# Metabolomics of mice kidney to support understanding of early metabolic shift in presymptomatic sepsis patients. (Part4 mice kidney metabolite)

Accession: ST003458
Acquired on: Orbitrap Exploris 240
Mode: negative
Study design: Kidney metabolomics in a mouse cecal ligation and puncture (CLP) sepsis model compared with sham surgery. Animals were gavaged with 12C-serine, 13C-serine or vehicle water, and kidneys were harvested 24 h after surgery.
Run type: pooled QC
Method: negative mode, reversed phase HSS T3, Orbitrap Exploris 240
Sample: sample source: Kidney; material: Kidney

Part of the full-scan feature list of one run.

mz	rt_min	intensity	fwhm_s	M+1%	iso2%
357.025	6.32	1.4e5	3	-	-
346.198	6.32	1.3e5	3	-	-
365.130	6.32	1.2e5	3	-	-
397.068	6.32	1.2e5	3	-	-
185.166	6.32	1.1e5	3	-	-
321.049	6.32	1.1e5	3	-	-
265.133	6.32	9.5e4	3	-	-
450.095	6.32	8.8e4	3	-	-
515.238	6.32	8.7e4	3	-	-
403.220	6.32	8.4e4	4	-	-
333.077	6.32	8.4e4	3	-	-
362.054	6.32	8.3e4	3	-	-
318.044	6.32	8.2e4	3	-	-
314.133	6.32	8.2e4	3	-	-
74.025	6.32	7.8e4	3	-	-
733.847	6.32	7.7e4	3	-	-
561.316	6.32	6.2e4	3	-	-
458.299	6.33	2.4e5	5	-	-
316.151	6.33	1.6e5	4	-	-
357.251	6.33	1.6e5	3	-	-
345.125	6.33	1.5e5	3	-	-
475.011	6.33	1.4e5	3	-	-
428.216	6.33	1.1e5	3	-	-
372.083	6.33	9.7e4	3	-	-
112.988	6.33	9.3e4	3	-	-
314.209	6.33	8.7e4	3	-	-
442.066	6.33	7.1e4	3	-	-
387.056	6.33	7.0e4	4	-	-
480.207	6.33	5.9e4	3	-	-
560.367	6.35	1.3e5	2	-	-
492.196	6.35	1.2e5	3	-	-
501.218	6.35	9.3e4	3	-	-
267.081	6.35	8.8e4	3	-	-
596.305	6.35	8.4e4	3	-	-
588.250	6.35	7.9e4	2	-	-
769.412	6.35	7.3e4	5	78	-
385.257	6.35	7.1e4	3	-	-
676.325	6.36	4.0e5	3	67	-
165.019	6.36	3.6e5	5	10	-
290.115	6.36	2.2e5	3	-	-
687.393	6.36	1.2e5	3	73	-
724.879	6.36	1.1e5	3	89	-
687.311	6.36	1.0e5	3	35	-
272.060	6.36	7.6e4	3	-	-
380.183	6.36	6.5e4	3	-	-
459.210	6.36	6.4e4	3	-	-
834.406	6.36	6.4e4	3	-	-
419.194	6.36	6.0e4	3	-	-
625.819	6.37	2.2e5	3	72	-
819.429	6.37	1.8e5	3	82	-
121.029	6.37	1.5e5	5	-	-
572.219	6.37	1.4e5	3	-	-
710.368	6.37	1.4e5	3	-	-
779.377	6.37	1.3e5	3	82	-
471.188	6.37	1.2e5	3	-	-
596.378	6.37	1.1e5	3	-	-
228.088	6.37	1.0e5	3	-	-
571.799	6.37	9.8e4	3	53	-
910.464	6.37	7.0e4	3	-	-
431.194	6.37	6.7e4	5	-	-
505.192	6.37	6.7e4	3	-	-
493.303	6.37	6.0e4	3	-	-
317.126	6.38	1.9e5	3	-	-
632.355	6.38	1.8e5	3	-	-
485.223	6.38	1.8e5	3	-	-
260.150	6.38	1.5e5	3	-	-
408.063	6.38	1.5e5	3	-	-
407.207	6.38	1.4e5	3	-	-
387.189	6.38	1.3e5	3	-	-
845.440	6.38	1.3e5	3	94	-
689.339	6.38	1.2e5	2	36	-
472.278	6.38	1.1e5	3	-	-
487.203	6.38	1.1e5	3	26	-
398.034	6.38	9.2e4	3	-	-
498.341	6.38	8.7e4	7	-	-
679.822	6.38	8.2e4	3	45	-
259.130	6.38	8.2e4	3	-	-
969.465	6.38	8.1e4	3	-	-
595.271	6.39	2.8e5	3	31	-
517.255	6.39	2.5e5	3	-	-
327.135	6.39	2.5e5	3	-	-
478.181	6.39	2.4e5	3	-	-
402.178	6.39	2.2e5	3	-	-
331.141	6.39	1.5e5	3	-	-
481.278	6.39	1.5e5	3	-	-
447.224	6.39	1.2e5	2	-	-
260.104	6.39	1.2e5	3	-	-
544.274	6.39	1.1e5	3	-	-
561.217	6.39	9.8e4	2	-	-
519.252	6.39	9.4e4	3	-	-
803.868	6.39	9.0e4	2	-	-
138.056	6.39	8.0e4	3	-	-
415.220	6.39	7.3e4	3	-	-
409.186	6.39	7.1e4	3	-	-
499.202	6.39	6.9e4	3	-	-
371.230	6.39	6.3e4	5	-	-
449.205	6.39	6.3e4	3	-	-
376.209	6.40	1.8e5	3	-	-
330.204	6.40	1.6e5	3	-	-
368.177	6.40	1.3e5	3	-	-
431.215	6.40	1.1e5	3	-	-
393.200	6.40	1.1e5	3	-	-
801.426	6.40	8.4e4	3	-	-
548.198	6.40	6.9e4	3	-	-
306.146	6.40	6.5e4	3	-	-
685.320	6.41	2.3e5	3	73	-
627.803	6.41	2.0e5	2	58	-
344.219	6.41	1.7e5	4	-	-
913.436	6.41	1.4e5	3	92	-
278.107	6.41	7.9e4	3	-	-
293.114	6.41	6.5e4	3	-	-
773.346	6.41	6.4e4	3	-	-
300.193	6.42	3.9e5	4	16	-
602.266	6.42	3.7e5	3	-	-
524.249	6.42	3.6e5	3	23	28
304.130	6.42	2.8e5	3	-	-
274.120	6.42	2.1e5	3	-	-
391.115	6.42	1.9e5	3	-	-
699.405	6.42	1.9e5	3	-	-
414.186	6.42	1.8e5	3	15	-
551.269	6.42	1.7e5	3	-	-
336.170	6.42	1.6e5	4	-	-
488.273	6.42	1.5e5	3	-	-
277.123	6.42	1.5e5	3	-	-
358.198	6.42	1.2e5	5	-	-
547.255	6.42	1.1e5	3	-	-
313.100	6.42	7.0e4	3	-	-
448.170	6.42	6.4e4	3	-	-
486.222	6.42	6.4e4	3	-	-
334.177	6.43	1.1e5	5	-	-
945.499	6.43	8.8e4	3	109	-
576.265	6.43	7.8e4	3	-	-
519.208	6.43	6.9e4	3	-	-
817.494	6.43	5.9e4	2	-	-
508.292	6.45	1.8e5	3	-	-
460.191	6.45	1.6e5	3	-	-
382.175	6.45	1.4e5	4	-	-
407.143	6.45	1.3e5	3	-	-
360.177	6.45	1.3e5	3	-	-
586.307	6.45	1.2e5	3	55	-
527.320	6.45	1.1e5	3	-	-
689.411	6.45	1.1e5	3	-	-
518.320	6.45	9.1e4	3	-	-
955.962	6.45	8.6e4	3	82	-
214.108	6.45	7.9e4	6	-	-
246.038	6.45	6.7e4	2	-	-
405.214	6.45	6.3e4	2	-	-
765.932	6.46	4.1e5	3	86	-
367.013	6.46	4.0e5	3	-	-
158.082	6.46	2.2e5	3	-	-
346.198	6.46	1.8e5	4	17	-
278.125	6.46	1.6e5	3	-	-
213.964	6.46	1.5e5	4	-	-
438.073	6.46	1.3e5	3	-	-
356.984	6.46	1.3e5	3	-	-
369.009	6.46	1.2e5	3	-	-
321.007	6.46	1.0e5	3	-	-
346.112	6.46	8.9e4	3	-	-
788.936	6.46	8.6e4	3	106	-
393.076	6.46	8.2e4	3	-	-
500.237	6.46	7.9e4	3	-	-
358.981	6.46	7.4e4	3	-	-
428.044	6.46	7.3e4	3	-	-
331.036	6.47	3.3e5	3	13	-
332.125	6.47	2.0e5	3	-	-
330.204	6.47	1.3e5	3	-	-
543.279	6.47	1.2e5	3	-	-
392.182	6.47	1.0e5	3	-	-
692.327	6.47	8.2e4	3	-	-
258.135	6.47	7.5e4	4	-	-
390.134	6.48	2.4e5	3	-	-
314.209	6.48	2.3e5	3	-	-
534.294	6.48	2.1e5	3	-	-
508.255	6.48	1.8e5	3	-	-
848.417	6.48	1.7e5	3	78	-
322.141	6.48	1.4e5	3	-	-
476.169	6.48	8.8e4	3	-	-
504.127	6.48	8.4e4	3	-	-
437.168	6.48	7.8e4	3	-	-
388.094	6.49	4.3e5	3	-	-
487.350	6.49	4.0e5	3	-	-
586.270	6.49	2.8e5	3	-	-
378.065	6.49	2.3e5	3	-	-
890.978	6.49	2.2e5	3	96	-
357.214	6.49	2.0e5	3	-	-
898.500	6.49	1.4e5	3	-	-
436.134	6.49	1.4e5	3	-	-
343.096	6.49	1.2e5	3	-	-
311.159	6.49	1.0e5	3	-	-
535.274	6.49	8.9e4	5	-	-
358.118	6.49	8.7e4	3	-	-
472.278	6.49	7.6e4	3	-	-
357.164	6.49	7.5e4	3	-	-
230.103	6.49	7.1e4	4	-	-
375.170	6.50	1.1e5	3	-	-
446.158	6.50	1.1e5	3	-	-
428.251	6.50	6.9e4	5	-	-
406.050	6.51	3.8e5	3	-	-
516.315	6.51	3.5e5	3	-	-
375.120	6.51	2.9e5	3	-	-
396.022	6.51	1.9e5	3	-	-
644.305	6.51	1.7e5	3	-	-
470.310	6.51	1.1e5	3	-	-
506.286	6.51	1.1e5	3	-	-
371.266	6.51	9.6e4	3	-	-
681.839	6.51	9.4e4	3	-	-
415.202	6.51	9.0e4	3	-	-
271.166	6.51	8.9e4	4	-	-
189.113	6.51	7.2e4	2	-	-
584.302	6.51	6.6e4	3	-	-
318.149	6.51	6.3e4	2	-	-
166.051	6.51	6.2e4	5	-	-
499.239	6.52	3.8e5	5	24	6
421.223	6.52	2.3e5	5	-	-
307.130	6.52	1.5e5	3	-	-
151.040	6.52	1.5e5	3	-	-
216.124	6.52	1.2e5	3	-	-
318.110	6.52	1.2e5	3	-	-
388.005	6.52	9.9e4	3	-	-
399.272	6.52	8.0e4	3	-	-
391.009	6.52	7.8e4	3	-	-
714.240	6.52	6.2e4	3	-	-
398.034	6.53	4.3e5	3	18	29
377.133	6.53	3.2e5	3	23	-
816.426	6.53	2.5e5	3	43	-
649.393	6.53	2.5e5	3	34	-
363.065	6.53	2.4e5	3	-	-
364.188	6.53	2.2e5	3	20	-
331.128	6.53	2.0e5	3	-	-
353.036	6.53	1.5e5	3	-	-
608.367	6.53	1.5e5	2	-	-
743.911	6.53	1.5e5	3	77	-
465.201	6.53	1.3e5	3	-	-
390.170	6.53	1.3e5	3	-	-
448.242	6.53	1.1e5	5	26	-
399.115	6.53	1.1e5	3	-	-
478.181	6.53	1.1e5	4	25	-
389.013	6.53	1.1e5	3	-	-
365.065	6.53	1.1e5	3	-	-
443.251	6.53	1.0e5	3	-	-
404.068	6.53	8.8e4	3	-	-
628.335	6.53	8.5e4	2	-	-
431.053	6.53	7.5e4	3	-	-
390.002	6.53	6.7e4	3	-	-
843.910	6.53	6.3e4	3	-	-
362.057	6.53	6.3e4	3	-	-
423.221	6.53	5.9e4	5	-	-
295.112	6.54	4.5e5	3	14	-
188.093	6.54	3.3e5	3	-	-
599.274	6.54	3.1e5	3	64	-
358.198	6.54	2.8e5	3	-	-
489.236	6.54	2.3e5	3	-	-
598.234	6.54	1.4e5	3	-	-
520.218	6.54	1.3e5	3	-	-
645.336	6.54	1.0e5	3	-	-
547.237	6.54	8.7e4	3	-	-
189.077	6.54	7.7e4	3	-	-
484.241	6.54	7.1e4	3	-	-
482.262	6.54	6.3e4	3	-	-
385.246	6.56	4.6e5	5	19	-
577.249	6.56	1.9e5	3	-	-
415.154	6.56	1.4e5	3	-	-
457.192	6.56	1.2e5	3	-	-
867.920	6.56	1.1e5	3	107	-
611.295	6.56	9.6e4	3	-	-
379.161	6.56	9.2e4	3	-	-
145.051	6.56	5.9e4	5	-	-
403.200	6.57	1.1e5	6	-	-
780.917	6.57	9.1e4	3	87	-
558.240	6.57	8.5e4	3	-	-
784.818	6.58	1.9e5	3	84	-
548.200	6.58	1.9e5	3	-	-
366.180	6.58	1.4e5	3	-	-
447.074	6.58	6.5e4	3	-	-
599.198	6.59	3.9e5	3	-	-
574.383	6.59	2.8e5	3	39	-
531.210	6.59	2.6e5	3	-	-
521.181	6.59	2.5e5	3	-	-
430.181	6.59	1.5e5	3	-	-
546.330	6.59	1.5e5	3	-	-
544.188	6.59	1.4e5	3	-	-
485.204	6.59	1.3e5	3	-	-
403.162	6.59	1.1e5	3	-	-
422.193	6.59	9.3e4	3	-	-
486.207	6.59	7.5e4	3	-	-
692.400	6.59	7.2e4	3	-	-
767.251	6.59	6.9e4	3	-	-
357.164	6.60	4.1e5	3	12	-
343.096	6.60	3.3e5	3	-	-
375.171	6.60	3.3e5	3	-	-
576.239	6.60	2.7e5	3	-	-
311.159	6.60	2.3e5	3	-	-
415.220	6.60	1.7e5	3	-	-
333.068	6.60	1.7e5	3	-	-
368.036	6.60	1.5e5	3	-	-
379.146	6.60	1.2e5	3	-	-
384.100	6.60	1.2e5	3	-	-
279.148	6.60	1.2e5	3	-	-
471.208	6.60	1.1e5	6	-	-
369.044	6.60	1.1e5	3	-	-
342.088	6.60	1.1e5	3	-	-
345.096	6.60	1.1e5	3	-	-
112.988	6.60	8.9e4	5	-	-
411.084	6.60	8.9e4	3	-	-
431.215	6.60	8.1e4	3	-	-
371.040	6.60	7.7e4	3	-	-
417.218	6.60	7.6e4	3	-	-
370.033	6.60	7.4e4	3	-	-
359.140	6.60	7.0e4	3	-	-
199.182	6.60	6.9e4	3	-	-
406.198	6.60	6.5e4	10	-	-
328.149	6.60	6.4e4	3	-	-
393.190	6.60	6.4e4	5	-	-
661.414	6.60	6.3e4	3	-	-
335.065	6.60	5.9e4	3	-	-
286.177	6.61	4.5e5	3	18	-
390.225	6.61	4.0e5	3	22	-
344.219	6.61	2.6e5	3	19	-
578.356	6.61	2.0e5	3	-	-
414.186	6.61	1.9e5	3	-	-
530.356	6.61	1.9e5	3	-	-
413.204	6.61	1.5e5	3	-	-
334.178	6.61	1.3e5	5	-	-
366.146	6.61	1.2e5	5	-	-
386.098	6.61	1.1e5	3	-	-
370.154	6.61	9.9e4	3	-	-
372.099	6.61	9.5e4	3	-	-
713.422	6.61	9.3e4	3	-	-
846.751	6.61	8.1e4	3	178	-
631.404	6.61	7.7e4	3	-	-
448.170	6.61	7.3e4	5	-	-
710.854	6.61	6.9e4	3	70	-
645.420	6.61	6.5e4	3	-	-
336.170	6.61	6.1e4	4	-	-
548.271	6.61	5.9e4	4	-	-
714.880	6.62	4.0e5	3	77	-
475.177	6.62	3.7e5	3	21	-
416.194	6.62	3.5e5	3	27	-
444.226	6.62	2.7e5	3	-	-
725.316	6.62	2.0e5	3	80	-
616.312	6.62	1.7e5	3	-	-
454.167	6.62	1.6e5	3	-	-
387.225	6.62	1.5e5	3	-	-
380.182	6.62	1.2e5	3	-	-
517.195	6.62	1.1e5	3	-	-
625.357	6.62	1.1e5	3	-	-
423.202	6.62	1.0e5	3	-	-
400.170	6.62	8.9e4	3	-	-
378.203	6.62	8.5e4	2	-	-
485.258	6.62	8.1e4	3	-	-
486.257	6.62	7.2e4	4	-	-
272.162	6.62	6.8e4	4	-	-
333.113	6.63	4.2e5	3	-	-
203.092	6.63	3.1e5	3	-	-
189.113	6.63	2.2e5	3	-	-
436.245	6.63	2.0e5	2	-	-
417.235	6.63	1.7e5	4	-	-
501.218	6.63	1.5e5	3	-	-
380.230	6.63	1.3e5	5	-	-
431.251	6.63	1.0e5	3	-	-
608.213	6.63	1.0e5	3	-	-
447.106	6.63	8.8e4	3	-	-
601.320	6.63	8.7e4	3	-	-
350.172	6.63	8.0e4	3	-	-
439.179	6.63	7.7e4	3	-	-
157.087	6.63	6.5e4	3	-	-
555.315	6.63	6.2e4	3	-	-
485.223	6.64	3.8e5	3	20	-
783.423	6.64	3.7e5	3	40	-
732.426	6.64	3.6e5	3	39	-
669.431	6.64	3.6e5	3	36	-
715.436	6.64	3.2e5	3	40	-
74.025	6.64	2.7e5	3	-	-
407.206	6.64	2.6e5	3	22	31
373.123	6.64	2.0e5	3	-	-
357.214	6.64	1.9e5	3	-	-
949.397	6.64	1.8e5	3	112	-
222.081	6.64	1.6e5	3	-	-
429.236	6.64	1.6e5	5	-	-
728.414	6.64	1.5e5	3	33	-
434.226	6.64	1.3e5	3	-	-
728.348	6.64	1.3e5	3	-	-
260.054	6.64	1.2e5	3	-	-
291.991	6.64	1.2e5	3	-	-
827.393	6.64	1.2e5	3	82	-
344.165	6.64	1.1e5	3	-	-
229.119	6.64	1.1e5	3	-	-
336.989	6.64	1.1e5	3	-	-
515.234	6.64	9.9e4	5	-	-
916.451	6.64	9.3e4	3	108	-
281.963	6.64	8.1e4	3	-	-
326.209	6.65	2.5e5	3	-	-
279.084	6.65	2.3e5	3	-	-
474.171	6.65	2.2e5	3	-	-
159.066	6.65	1.9e5	3	-	-
421.137	6.65	1.8e5	3	-	-
375.131	6.65	1.8e5	3	-	-
360.178	6.65	1.7e5	3	-	-
396.154	6.65	1.6e5	3	-	-
858.384	6.65	1.5e5	3	-	-
